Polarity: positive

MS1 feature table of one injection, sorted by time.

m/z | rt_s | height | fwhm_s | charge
450.356 | 378 | 7.2e3 | 3 | -
993.122 | 378 | 6.7e3 | 2 | -
463.762 | 378 | 5.1e3 | 3 | 2
506.278 | 378 | 4.7e3 | 2 | -
540.313 | 378 | 4.3e3 | 2 | -
412.770 | 378 | 3.9e3 | 2 | 2
482.735 | 378 | 1.4e4 | 3 | 2
752.942 | 378 | 8.5e3 | 2 | 1
971.594 | 378 | 6.2e3 | 2 | 1
487.297 | 378 | 5.8e3 | 3 | 2
760.927 | 378 | 4.3e3 | 2 | -
486.297 | 378 | 1.9e4 | 3 | 2
159.947 | 378 | 7.5e3 | 4 | -
685.390 | 378 | 6.6e3 | 3 | 1
789.980 | 378 | 5.5e3 | 3 | -
792.938 | 378 | 4.4e3 | 2 | 2
844.940 | 378 | 3.8e3 | 3 | 2
990.113 | 378 | 3.7e3 | 3 | -
791.955 | 378 | 3.6e3 | 3 | -
558.798 | 378 | 3.6e3 | 4 | -
500.679 | 379 | 3.0e4 | 2 | -
289.177 | 379 | 2.6e4 | 4 | 2
269.647 | 379 | 2.6e4 | 3 | -
269.160 | 379 | 1.9e4 | 2 | -
763.261 | 379 | 1.5e4 | 2 | 2
521.637 | 379 | 1.4e4 | 3 | 3
771.961 | 379 | 1.4e4 | 2 | 2
522.796 | 379 | 1.4e4 | 3 | 1
297.149 | 379 | 1.3e4 | 4 | -
485.777 | 379 | 1.1e4 | 3 | -
503.278 | 379 | 1.0e4 | 2 | -
730.402 | 379 | 8.3e3 | 3 | 2
926.515 | 379 | 8.0e3 | 3 | 1
307.262 | 379 | 7.9e3 | 3 | 1
270.144 | 379 | 6.7e3 | 3 | -
290.176 | 379 | 6.6e3 | 4 | -
275.634 | 379 | 6.1e3 | 3 | -
516.644 | 379 | 5.8e3 | 3 | 3
136.931 | 379 | 5.6e3 | 5 | -
992.241 | 379 | 5.5e3 | 1 | -
478.550 | 379 | 5.1e3 | 2 | -
529.299 | 379 | 4.5e3 | 3 | -
681.418 | 379 | 4.4e3 | 3 | 3
275.131 | 379 | 4.3e3 | 3 | -
218.983 | 379 | 3.8e3 | 3 | -
361.515 | 379 | 3.5e3 | 3 | -
259.658 | 379 | 2.9e4 | 3 | 2
564.314 | 379 | 2.7e4 | 4 | 1
500.852 | 379 | 2.6e4 | 3 | -
502.105 | 379 | 2.5e4 | 3 | -
525.299 | 379 | 2.4e4 | 3 | 2
177.957 | 379 | 2.0e4 | 4 | -
258.640 | 379 | 2.0e4 | 3 | -
351.202 | 379 | 1.9e4 | 3 | 3
499.472 | 379 | 1.9e4 | 2 | -
534.789 | 379 | 1.6e4 | 3 | 1
499.580 | 379 | 1.6e4 | 2 | -
374.188 | 379 | 1.5e4 | 4 | 2
516.047 | 379 | 1.3e4 | 2 | -
342.336 | 379 | 1.2e4 | 3 | 1
543.272 | 379 | 1.0e4 | 3 | 2
268.318 | 379 | 1.0e4 | 3 | -
997.670 | 379 | 9.7e3 | 3 | 1
603.411 | 379 | 9.2e3 | 4 | -
595.261 | 379 | 8.9e3 | 4 | 1
796.970 | 379 | 8.3e3 | 3 | -
641.363 | 379 | 8.0e3 | 3 | 1
291.617 | 379 | 7.8e3 | 4 | -
500.984 | 379 | 7.5e3 | 2 | -
148.531 | 379 | 6.8e3 | 4 | -
298.145 | 379 | 6.6e3 | 4 | -
507.557 | 379 | 6.6e3 | 2 | -
314.028 | 379 | 6.0e3 | 3 | -
268.824 | 379 | 5.9e3 | 3 | -
296.055 | 379 | 5.5e3 | 4 | -
326.111 | 379 | 4.8e3 | 5 | 2
773.464 | 379 | 4.8e3 | 2 | -
362.518 | 379 | 4.5e3 | 3 | 3
297.647 | 379 | 4.1e3 | 4 | -
544.780 | 379 | 3.7e3 | 3 | 1
873.188 | 379 | 3.6e3 | 2 | -
557.797 | 379 | 2.0e4 | 3 | 2
565.781 | 379 | 1.6e4 | 3 | 2
277.665 | 379 | 1.5e4 | 4 | 2
805.462 | 379 | 1.4e4 | 4 | 2
557.288 | 379 | 1.1e4 | 3 | -
475.215 | 379 | 9.7e3 | 5 | -
788.980 | 379 | 9.3e3 | 3 | 2
336.221 | 379 | 8.1e3 | 3 | -
564.771 | 379 | 7.1e3 | 4 | -
140.543 | 379 | 6.5e3 | 4 | -
552.265 | 379 | 4.8e3 | 3 | -
321.181 | 379 | 4.7e3 | 3 | -
784.465 | 379 | 4.5e3 | 3 | 2
200.972 | 379 | 4.4e3 | 4 | -
519.814 | 379 | 3.8e3 | 3 | -
361.849 | 379 | 3.8e3 | 3 | -
295.642 | 379 | 3.7e3 | 4 | -
553.793 | 379 | 3.5e3 | 4 | -
518.732 | 380 | 2.9e4 | 4 | -
797.476 | 380 | 1.8e4 | 4 | 2
598.278 | 380 | 1.4e4 | 4 | 1
602.272 | 380 | 9.1e3 | 5 | -
664.244 | 380 | 4.6e3 | 6 | -
301.634 | 380 | 2.1e4 | 5 | 2
775.985 | 380 | 1.2e4 | 2 | 2
318.616 | 380 | 1.0e4 | 5 | -
317.610 | 380 | 4.1e3 | 4 | -
296.620 | 380 | 3.9e3 | 6 | -
444.367 | 380 | 1.9e4 | 2 | -
318.117 | 380 | 9.9e3 | 6 | -
665.256 | 380 | 5.3e3 | 6 | 1
519.558 | 380 | 4.7e3 | 4 | -
570.264 | 380 | 4.4e3 | 4 | -
778.987 | 380 | 4.3e3 | 2 | 2
327.120 | 380 | 3.9e3 | 6 | 2
304.611 | 380 | 3.8e3 | 4 | -
810.482 | 380 | 3.4e3 | 2 | 2
603.299 | 381 | 2.3e4 | 3 | 1
559.383 | 381 | 1.5e4 | 4 | -
240.099 | 381 | 9.9e3 | 5 | -
586.304 | 381 | 8.2e3 | 5 | 1
521.330 | 381 | 5.9e3 | 5 | -
619.263 | 381 | 5.4e3 | 6 | -
603.292 | 381 | 2.3e4 | 3 | 1
522.587 | 381 | 1.8e4 | 2 | -
272.666 | 381 | 9.1e3 | 3 | -
576.655 | 381 | 7.6e3 | 3 | -
299.165 | 381 | 6.4e3 | 3 | -
618.250 | 381 | 5.7e3 | 3 | -
504.344 | 381 | 4.1e3 | 3 | -
606.308 | 381 | 1.3e4 | 3 | 1
560.407 | 381 | 9.7e3 | 2 | 1
322.630 | 381 | 7.0e3 | 2 | 2
299.171 | 381 | 6.2e3 | 5 | -
604.436 | 381 | 5.5e3 | 4 | -
532.618 | 381 | 1.3e4 | 2 | -
553.312 | 381 | 8.3e3 | 3 | -
365.134 | 382 | 9.9e3 | 4 | 1
400.546 | 382 | 1.9e4 | 3 | -
516.385 | 382 | 1.5e4 | 3 | 1
488.583 | 382 | 8.3e3 | 2 | -
509.285 | 382 | 8.2e3 | 3 | 1
437.200 | 382 | 7.0e3 | 4 | -
472.360 | 382 | 2.5e4 | 3 | -
435.307 | 382 | 6.4e3 | 5 | 2
315.179 | 382 | 5.4e3 | 4 | -
255.144 | 382 | 5.1e3 | 3 | -
555.290 | 382 | 4.0e3 | 8 | -
435.807 | 382 | 3.8e3 | 4 | -
428.332 | 383 | 2.1e4 | 4 | 1
405.466 | 383 | 7.6e3 | 2 | -
465.259 | 383 | 7.1e3 | 4 | 1
356.279 | 383 | 7.0e3 | 4 | -
449.503 | 383 | 5.0e3 | 2 | -
125.086 | 383 | 4.0e3 | 1 | -
408.291 | 383 | 1.2e4 | 3 | 1
271.154 | 383 | 1.1e4 | 3 | -
384.306 | 383 | 8.8e3 | 5 | 1
473.264 | 383 | 8.3e3 | 4 | 1
337.273 | 383 | 8.1e3 | 4 | 1
547.235 | 383 | 6.1e3 | 4 | 1
531.267 | 383 | 5.2e3 | 4 | 1
139.017 | 383 | 4.5e3 | 8 | -
377.210 | 383 | 4.3e3 | 4 | -
227.127 | 383 | 3.8e3 | 3 | -
121.064 | 383 | 3.5e3 | 3 | -
128.019 | 383 | 6.1e3 | 7 | -
337.106 | 383 | 3.9e3 | 6 | -
399.774 | 383 | 3.8e3 | 4 | -
84.960 | 384 | 2.3e4 | 7 | -
317.208 | 384 | 2.1e4 | 3 | 1
167.012 | 384 | 1.1e4 | 7 | -
255.945 | 384 | 1.0e4 | 5 | -
239.966 | 384 | 6.8e3 | 6 | 1
430.276 | 384 | 5.7e3 | 3 | -
158.961 | 384 | 5.0e3 | 7 | -
463.264 | 384 | 4.3e3 | 2 | 1
214.918 | 384 | 3.0e4 | 6 | 1
142.976 | 384 | 2.4e4 | 6 | -
143.996 | 384 | 1.4e4 | 6 | -
110.008 | 384 | 1.2e4 | 7 | -
184.003 | 384 | 9.8e3 | 3 | -
185.115 | 384 | 5.6e3 | 6 | -
198.939 | 384 | 4.7e3 | 6 | -
125.083 | 384 | 4.6e3 | 4 | -
151.035 | 384 | 4.4e3 | 6 | 1
303.231 | 384 | 1.2e4 | 3 | 1
112.978 | 384 | 8.8e3 | 8 | -
160.986 | 384 | 4.2e3 | 6 | -
158.027 | 385 | 2.4e4 | 95 | -
123.040 | 385 | 1.0e4 | 8 | -
327.247 | 385 | 6.7e3 | 5 | -
232.927 | 385 | 5.5e3 | 5 | -
82.014 | 385 | 4.8e3 | 12 | -
301.076 | 385 | 3.9e3 | 3 | -
165.047 | 385 | 3.7e3 | 7 | -
272.933 | 385 | 5.9e3 | 2 | -
234.040 | 385 | 3.6e3 | 13 | -
399.768 | 385 | 3.8e3 | 7 | -
316.229 | 386 | 7.5e3 | 3 | -
134.116 | 386 | 4.2e3 | 7 | -
581.251 | 386 | 7.0e3 | 2 | 1
782.563 | 386 | 6.2e3 | 3 | 1
586.240 | 386 | 5.3e3 | 3 | -
287.609 | 386 | 4.7e3 | 3 | -
305.246 | 386 | 4.6e3 | 3 | -
587.160 | 386 | 3.9e3 | 3 | -
564.261 | 386 | 3.7e3 | 3 | -
603.230 | 386 | 3.7e3 | 3 | -
507.300 | 386 | 3.4e3 | 4 | 2
536.228 | 386 | 9.8e3 | 3 | 1
301.608 | 386 | 9.8e3 | 3 | 2
470.383 | 386 | 8.2e3 | 3 | -
252.643 | 386 | 5.1e3 | 2 | -
293.619 | 386 | 3.6e3 | 3 | -
310.101 | 386 | 3.5e3 | 2 | -
251.642 | 387 | 2.4e4 | 3 | 2
459.245 | 387 | 2.2e4 | 3 | -
498.230 | 387 | 2.0e4 | 3 | -
457.204 | 387 | 1.6e4 | 2 | 1
308.294 | 387 | 1.5e4 | 3 | 1
278.604 | 387 | 1.0e4 | 3 | -
959.604 | 387 | 6.2e3 | 2 | 1
630.317 | 387 | 6.1e3 | 5 | -
481.930 | 387 | 4.6e3 | 2 | -
475.414 | 387 | 4.3e3 | 3 | -
419.251 | 387 | 4.3e3 | 4 | -
516.235 | 387 | 3.9e3 | 2 | -
981.576 | 387 | 3.8e3 | 2 | 1
539.280 | 387 | 1.4e4 | 3 | 1
778.924 | 387 | 5.8e3 | 1 | 2
544.761 | 387 | 1.6e4 | 4 | -
512.316 | 387 | 1.5e4 | 3 | 2
531.294 | 387 | 6.7e3 | 3 | 2
489.776 | 387 | 4.5e3 | 3 | -
529.293 | 387 | 4.3e3 | 2 | -
545.580 | 387 | 4.2e3 | 4 | -
528.362 | 388 | 1.3e4 | 5 | -
757.922 | 388 | 7.2e3 | 2 | 1
508.750 | 388 | 6.4e3 | 2 | -
331.622 | 388 | 6.0e3 | 5 | 2
497.751 | 388 | 4.9e3 | 2 | -
283.155 | 388 | 4.3e3 | 3 | -
791.968 | 388 | 4.2e3 | 2 | 2
159.947 | 388 | 4.0e3 | 5 | -
917.601 | 388 | 3.5e3 | 3 | -
955.544 | 388 | 1.8e4 | 2 | 1
280.959 | 388 | 1.2e4 | 3 | -
240.099 | 388 | 8.6e3 | 4 | -
290.640 | 388 | 8.4e3 | 4 | 2
331.126 | 388 | 8.0e3 | 5 | 1
836.499 | 388 | 7.9e3 | 3 | 2
844.488 | 388 | 4.6e3 | 3 | 1
368.352 | 388 | 4.5e3 | 5 | -
304.626 | 388 | 4.1e3 | 4 | -
560.804 | 388 | 4.0e3 | 3 | -
470.790 | 388 | 3.9e3 | 3 | -
524.157 | 388 | 2.7e4 | 2 | -
491.309 | 388 | 2.4e4 | 3 | 2
802.002 | 388 | 2.4e4 | 3 | 2
533.843 | 388 | 1.9e4 | 3 | 1
184.073 | 388 | 1.9e4 | 3 | -
552.317 | 388 | 1.5e4 | 3 | 2
373.871 | 388 | 1.4e4 | 3 | 3
590.329 | 388 | 1.2e4 | 4 | 1
805.003 | 388 | 1.1e4 | 3 | 2
526.887 | 388 | 1.0e4 | 2 | -
239.636 | 388 | 1.0e4 | 2 | -
477.778 | 388 | 8.3e3 | 3 | -
479.293 | 388 | 7.3e3 | 3 | -
534.342 | 388 | 6.0e3 | 3 | 2
583.814 | 388 | 5.5e3 | 3 | 2
981.603 | 388 | 5.1e3 | 2 | -
794.013 | 388 | 5.0e3 | 2 | 2
387.196 | 388 | 5.0e3 | 3 | 2
435.222 | 388 | 4.9e3 | 4 | -
368.544 | 388 | 4.6e3 | 3 | 3
372.347 | 388 | 4.4e3 | 4 | -
288.141 | 388 | 4.4e3 | 2 | -
591.798 | 388 | 4.1e3 | 3 | -
578.276 | 388 | 4.0e3 | 4 | -
426.568 | 388 | 3.9e3 | 3 | -
621.273 | 388 | 3.5e3 | 4 | -
623.298 | 389 | 2.2e4 | 5 | 1
439.793 | 389 | 1.5e4 | 2 | -
417.236 | 389 | 1.5e4 | 3 | 1
420.284 | 389 | 1.5e4 | 3 | 1
913.530 | 389 | 1.3e4 | 2 | 1
282.652 | 389 | 1.2e4 | 3 | -
314.643 | 389 | 1.2e4 | 5 | 2
518.774 | 389 | 1.2e4 | 3 | -
177.957 | 389 | 1.1e4 | 5 | -
510.286 | 389 | 1.1e4 | 3 | 2
508.285 | 389 | 1.0e4 | 3 | -
717.941 | 389 | 9.7e3 | 2 | 2
770.961 | 389 | 9.3e3 | 2 | 2
550.317 | 389 | 9.1e3 | 3 | 2
271.650 | 389 | 8.7e3 | 3 | 2
736.916 | 389 | 8.0e3 | 2 | 2
507.284 | 389 | 6.7e3 | 3 | -
521.825 | 389 | 6.5e3 | 3 | -
759.973 | 389 | 6.3e3 | 2 | 1
628.288 | 389 | 5.1e3 | 4 | -
999.577 | 389 | 5.0e3 | 3 | -
553.317 | 389 | 4.6e3 | 6 | -
501.299 | 389 | 4.3e3 | 2 | -
395.254 | 389 | 4.3e3 | 3 | -
810.442 | 389 | 4.2e3 | 2 | 2
998.088 | 389 | 4.0e3 | 2 | -
728.930 | 389 | 3.9e3 | 2 | -
525.752 | 389 | 3.5e3 | 3 | -
456.218 | 389 | 2.0e4 | 4 | -
474.226 | 389 | 1.4e4 | 4 | -
364.262 | 389 | 8.2e3 | 3 | 1
521.832 | 389 | 8.1e3 | 2 | -
251.152 | 389 | 7.8e3 | 3 | -
230.638 | 389 | 6.9e3 | 3 | -
494.218 | 389 | 6.6e3 | 2 | 1
451.211 | 389 | 6.2e3 | 4 | -
509.280 | 389 | 6.0e3 | 2 | -
476.745 | 389 | 5.1e3 | 3 | -
482.587 | 389 | 4.7e3 | 2 | -
875.586 | 389 | 3.8e3 | 2 | -
506.277 | 389 | 1.0e4 | 4 | -
257.598 | 389 | 8.1e3 | 5 | -
247.630 | 389 | 7.7e3 | 5 | -
645.278 | 389 | 5.3e3 | 5 | -
566.312 | 389 | 4.9e3 | 4 | -
323.633 | 389 | 4.2e3 | 5 | -
629.313 | 390 | 2.6e4 | 5 | -
539.240 | 390 | 7.1e3 | 3 | -
612.318 | 390 | 5.4e3 | 4 | -
644.262 | 390 | 8.3e3 | 5 | -
602.293 | 390 | 3.4e3 | 2 | -
564.301 | 390 | 5.3e3 | 4 | 1
530.325 | 390 | 3.6e3 | 3 | -
298.044 | 391 | 2.7e4 | 1 | -
284.296 | 391 | 2.5e4 | 4 | -
332.334 | 391 | 1.7e4 | 2 | -
321.212 | 391 | 1.6e4 | 2 | -
198.940 | 391 | 1.4e4 | 1 | -
151.034 | 391 | 7.4e3 | 11 | -
231.908 | 391 | 7.2e3 | 2 | -
562.244 | 391 | 6.1e3 | 4 | -
594.353 | 391 | 1.3e4 | 2 | 1
533.387 | 391 | 1.2e4 | 10 | 1
548.374 | 391 | 5.8e3 | 3 | -
400.303 | 391 | 5.7e3 | 21 | 1
472.358 | 391 | 3.6e3 | 12 | -
480.532 | 392 | 8.2e3 | 2 | -
494.318 | 392 | 6.7e3 | 15 | -
363.318 | 392 | 6.3e3 | 3 | -
229.143 | 392 | 3.6e3 | 2 | -
421.232 | 392 | 3.4e3 | 12 | -
300.991 | 392 | 9.2e3 | 4 | 1
428.334 | 392 | 4.5e3 | 18 | -
427.304 | 392 | 6.6e3 | 28 | -
272.933 | 393 | 4.1e3 | 3 | -
81.520 | 393 | 2.4e4 | 34 | -
406.273 | 393 | 1.4e4 | 3 | 1
61.008 | 393 | 7.7e3 | 34 | -
489.281 | 393 | 1.0e4 | 1 | 1
399.177 | 393 | 1.0e4 | 3 | -
383.406 | 393 | 9.4e3 | 2 | -
82.018 | 393 | 4.5e3 | 3 | -
468.308 | 393 | 1.1e4 | 5 | 1
355.068 | 393 | 4.7e3 | 3 | -
371.100 | 393 | 4.5e3 | 3 | 1
259.150 | 393 | 4.3e3 | 3 | -
411.093 | 394 | 2.2e4 | 3 | 1
301.140 | 394 | 6.1e3 | 5 | 1
272.936 | 394 | 5.0e3 | 7 | -
323.137 | 394 | 4.4e3 | 2 | -
637.265 | 394 | 3.8e3 | 6 | 1
790.556 | 394 | 3.5e3 | 12 | 1
165.046 | 394 | 3.6e3 | 21 | -
126.989 | 394 | 3.5e3 | 30 | -
255.945 | 394 | 8.7e3 | 7 | -
489.361 | 394 | 7.6e3 | 37 | -
184.003 | 395 | 9.1e3 | 30 | -
274.656 | 395 | 1.9e4 | 5 | -
452.373 | 395 | 1.9e4 | 3 | 1
283.261 | 395 | 8.1e3 | 3 | -
603.535 | 395 | 4.8e3 | 8 | -
283.661 | 395 | 3.5e3 | 4 | -
143.996 | 395 | 1.2e4 | 31 | -
232.927 | 395 | 4.6e3 | 24 | -
594.305 | 395 | 3.9e3 | 3 | 1
167.012 | 396 | 1.1e4 | 32 | -
239.966 | 396 | 6.1e3 | 30 | -
326.379 | 396 | 4.8e3 | 3 | -
142.977 | 396 | 2.1e4 | 31 | -
229.142 | 396 | 4.5e3 | 5 | -
524.298 | 396 | 9.9e3 | 5 | -
824.531 | 396 | 3.6e3 | 4 | 1
128.019 | 397 | 5.9e3 | 32 | -
565.254 | 397 | 5.4e3 | 4 | 1
483.284 | 397 | 4.7e3 | 3 | 2
231.907 | 397 | 3.5e3 | 2 | -
